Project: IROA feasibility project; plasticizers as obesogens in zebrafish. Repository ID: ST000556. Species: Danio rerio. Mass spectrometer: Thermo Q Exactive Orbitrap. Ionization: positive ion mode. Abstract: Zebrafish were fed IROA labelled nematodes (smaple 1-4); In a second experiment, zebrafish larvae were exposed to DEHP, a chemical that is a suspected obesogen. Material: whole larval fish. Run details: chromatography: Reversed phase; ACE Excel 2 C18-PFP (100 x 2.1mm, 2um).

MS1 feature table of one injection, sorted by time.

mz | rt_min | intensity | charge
446.339 | 16.38 | 6.0e4 | -
627.531 | 16.38 | 1.9e5 | -
88.076 | 16.38 | 1.3e5 | -
84.058 | 16.38 | 4.8e4 | -
90.526 | 16.39 | 6.9e4 | -
85.076 | 16.40 | 1.2e5 | -
84.057 | 16.40 | 4.3e4 | -
445.334 | 16.42 | 2.2e5 | -
628.539 | 16.42 | 8.4e4 | -
904.588 | 16.42 | 5.0e4 | 1
84.057 | 16.42 | 4.9e4 | -
462.360 | 16.43 | 2.7e5 | 1
88.076 | 16.43 | 1.4e5 | -
85.076 | 16.43 | 9.9e4 | -
405.262 | 16.43 | 4.3e4 | 1
123.079 | 16.44 | 4.7e4 | -
434.467 | 16.47 | 4.8e4 | 1
84.058 | 16.47 | 4.7e4 | -
179.070 | 16.49 | 5.9e4 | -
85.076 | 16.49 | 1.0e5 | -
85.076 | 16.60 | 8.4e4 | -
94.065 | 16.61 | 5.5e4 | -
71.086 | 16.63 | 6.8e4 | -
190.050 | 16.63 | 4.3e4 | -
279.158 | 16.64 | 2.0e5 | 1
436.340 | 16.64 | 1.0e5 | 1
429.240 | 16.64 | 7.1e4 | 1
369.350 | 16.64 | 1.8e5 | -
167.033 | 16.64 | 8.7e4 | 1
422.327 | 16.64 | 7.4e4 | -
113.132 | 16.64 | 4.6e4 | -
150.026 | 16.65 | 7.4e4 | -
633.149 | 16.70 | 2.3e5 | 1
371.100 | 16.70 | 1.8e5 | 1
223.063 | 16.70 | 1.5e5 | -
402.357 | 16.70 | 4.5e4 | 1
445.120 | 16.70 | 9.9e4 | 1
81.045 | 16.81 | 7.8e4 | -
721.572 | 16.81 | 5.8e4 | -
98.512 | 16.82 | 8.7e4 | -
336.277 | 16.82 | 9.0e4 | -
90.526 | 16.83 | 7.9e4 | -
603.536 | 16.84 | 5.7e4 | -
776.228 | 16.84 | 4.2e4 | -
143.081 | 16.85 | 3.6e5 | -
81.520 | 16.85 | 4.6e4 | -
699.594 | 16.86 | 8.0e4 | -
122.547 | 16.86 | 1.0e5 | -
336.779 | 16.86 | 4.4e4 | 2
167.100 | 16.87 | 8.4e4 | -
689.559 | 16.88 | 6.6e4 | -
114.091 | 16.90 | 5.6e4 | -
111.066 | 16.90 | 1.3e5 | -
81.520 | 16.91 | 5.1e4 | -
130.061 | 16.92 | 4.5e4 | -
130.098 | 16.93 | 6.3e4 | -
84.081 | 16.93 | 4.5e4 | -
80.948 | 16.95 | 1.5e5 | -
83.040 | 16.95 | 4.8e4 | -
81.045 | 16.95 | 9.5e4 | -
206.894 | 16.95 | 5.0e4 | -
196.864 | 16.95 | 4.8e4 | -
88.076 | 16.96 | 2.1e5 | -
104.107 | 16.96 | 2.0e5 | 1
123.092 | 16.96 | 1.4e5 | -
107.967 | 16.96 | 1.0e5 | -
108.081 | 16.96 | 9.8e4 | 1
94.065 | 16.96 | 9.8e4 | -
72.081 | 16.96 | 8.9e4 | -
177.113 | 16.96 | 7.6e4 | 2
87.055 | 16.96 | 7.1e4 | -
206.140 | 16.96 | 6.3e4 | 1
165.113 | 16.96 | 2.6e5 | -
675.672 | 16.96 | 1.2e5 | -
225.135 | 16.96 | 4.9e4 | -
218.919 | 16.96 | 4.5e4 | -
146.980 | 16.97 | 2.4e5 | -
676.680 | 16.98 | 5.7e4 | 1
321.315 | 16.98 | 5.5e4 | 1
90.976 | 16.98 | 2.0e5 | -
84.058 | 16.98 | 6.6e4 | -
82.945 | 16.99 | 5.7e4 | -
158.964 | 16.99 | 4.9e4 | -
100.076 | 16.99 | 4.2e4 | -
216.922 | 16.99 | 1.3e5 | -
330.204 | 16.99 | 8.8e4 | 1
74.096 | 16.99 | 1.0e5 | -
230.140 | 16.99 | 9.5e4 | -
353.218 | 16.99 | 6.9e4 | -
133.076 | 16.99 | 5.3e4 | -
141.102 | 17.00 | 5.0e4 | -
289.177 | 17.00 | 5.0e4 | -
117.065 | 17.02 | 3.0e5 | -
80.050 | 17.02 | 2.1e5 | -
97.052 | 17.02 | 1.5e5 | -
114.068 | 17.02 | 1.3e5 | -
127.086 | 17.02 | 7.6e4 | -
72.068 | 17.02 | 6.2e4 | -
76.039 | 17.02 | 4.9e4 | -
162.090 | 17.02 | 1.7e5 | -
154.098 | 17.02 | 1.6e5 | 1
111.092 | 17.02 | 1.2e5 | -
165.078 | 17.02 | 1.2e5 | -
139.074 | 17.02 | 1.1e5 | -
147.067 | 17.02 | 1.4e5 | -
178.084 | 17.02 | 1.4e5 | -
187.098 | 17.02 | 6.1e4 | -
103.050 | 17.02 | 4.3e4 | -
74.060 | 17.03 | 3.4e5 | -
81.040 | 17.03 | 1.1e5 | -
146.071 | 17.03 | 8.9e4 | -
97.063 | 17.03 | 8.9e4 | -
71.060 | 17.03 | 8.5e4 | -
188.092 | 17.03 | 6.1e4 | -
79.042 | 17.03 | 3.4e5 | -
152.082 | 17.03 | 3.0e5 | -
100.052 | 17.03 | 1.2e5 | -
150.102 | 17.03 | 8.6e4 | -
109.063 | 17.03 | 3.4e5 | 1
138.102 | 17.03 | 2.3e5 | -
140.058 | 17.03 | 2.1e5 | -
161.094 | 17.03 | 1.9e5 | -
198.107 | 17.03 | 9.0e4 | -
150.090 | 17.03 | 8.2e4 | -
139.069 | 17.03 | 7.1e4 | -
112.087 | 17.03 | 6.2e4 | -
164.082 | 17.03 | 5.6e4 | -
136.050 | 17.04 | 2.8e5 | -
159.066 | 17.04 | 2.3e5 | -
106.040 | 17.04 | 1.1e5 | -
214.108 | 17.04 | 6.8e4 | -
129.066 | 17.04 | 5.9e4 | -
183.064 | 17.04 | 5.5e4 | -
82.042 | 17.04 | 1.9e5 | -
109.040 | 17.04 | 1.8e5 | -
194.116 | 17.04 | 1.3e5 | -
141.066 | 17.04 | 6.2e4 | -
85.076 | 17.04 | 5.1e4 | -
193.103 | 17.04 | 5.0e4 | -
191.092 | 17.04 | 2.3e5 | -
122.047 | 17.04 | 2.3e5 | -
119.060 | 17.04 | 9.9e4 | -
94.040 | 17.04 | 7.2e4 | -
200.092 | 17.05 | 2.3e5 | -
108.040 | 17.05 | 1.6e5 | -
81.026 | 17.05 | 1.2e5 | -
225.098 | 17.05 | 8.8e4 | -
221.122 | 17.05 | 4.9e4 | -
199.085 | 17.05 | 1.6e5 | -
215.116 | 17.05 | 2.9e5 | 1
104.037 | 17.05 | 1.8e5 | -
175.086 | 17.05 | 1.6e5 | -
120.068 | 17.05 | 1.0e5 | -
166.085 | 17.06 | 1.8e5 | -
154.092 | 17.06 | 1.7e5 | -
173.082 | 17.06 | 1.4e5 | -
112.050 | 17.06 | 1.0e5 | -
137.094 | 17.06 | 8.4e4 | -
178.112 | 17.06 | 7.2e4 | -
115.050 | 17.06 | 1.4e5 | -
123.043 | 17.06 | 1.3e5 | -
137.058 | 17.06 | 7.7e4 | -
134.060 | 17.07 | 1.3e5 | -
85.053 | 17.07 | 7.6e4 | -
148.074 | 17.07 | 2.0e5 | -
181.098 | 17.07 | 6.1e4 | -
82.042 | 17.08 | 2.1e5 | -
123.115 | 17.08 | 1.1e5 | -
166.061 | 17.08 | 1.7e5 | -
191.112 | 17.08 | 4.4e4 | -
180.089 | 17.09 | 1.5e5 | -
168.089 | 17.09 | 1.0e5 | -
248.113 | 17.09 | 8.8e4 | -
107.033 | 17.09 | 7.0e4 | -
150.097 | 17.10 | 9.7e4 | -
109.065 | 17.10 | 2.5e5 | -
148.082 | 17.10 | 1.3e5 | -
127.063 | 17.10 | 5.0e4 | -
97.039 | 17.10 | 1.9e5 | -
166.108 | 17.10 | 1.3e5 | -
113.066 | 17.11 | 2.3e5 | -
150.066 | 17.11 | 2.0e5 | -
176.093 | 17.11 | 9.4e4 | -
149.023 | 17.11 | 5.1e4 | -
95.024 | 17.11 | 4.9e4 | -
108.040 | 17.11 | 1.7e5 | -
123.043 | 17.12 | 1.9e5 | -
81.026 | 17.12 | 1.4e5 | -
161.025 | 17.12 | 1.3e5 | -
133.022 | 17.13 | 5.0e4 | -
81.040 | 17.13 | 1.2e5 | -
207.087 | 17.13 | 1.2e5 | -
125.034 | 17.13 | 8.7e4 | -
177.102 | 17.14 | 1.5e5 | -
151.088 | 17.14 | 9.1e4 | -
94.030 | 17.14 | 4.2e4 | -
121.053 | 17.15 | 9.3e4 | -
178.108 | 17.16 | 5.9e4 | -
95.050 | 17.17 | 1.3e5 | -
176.042 | 17.17 | 5.3e4 | -
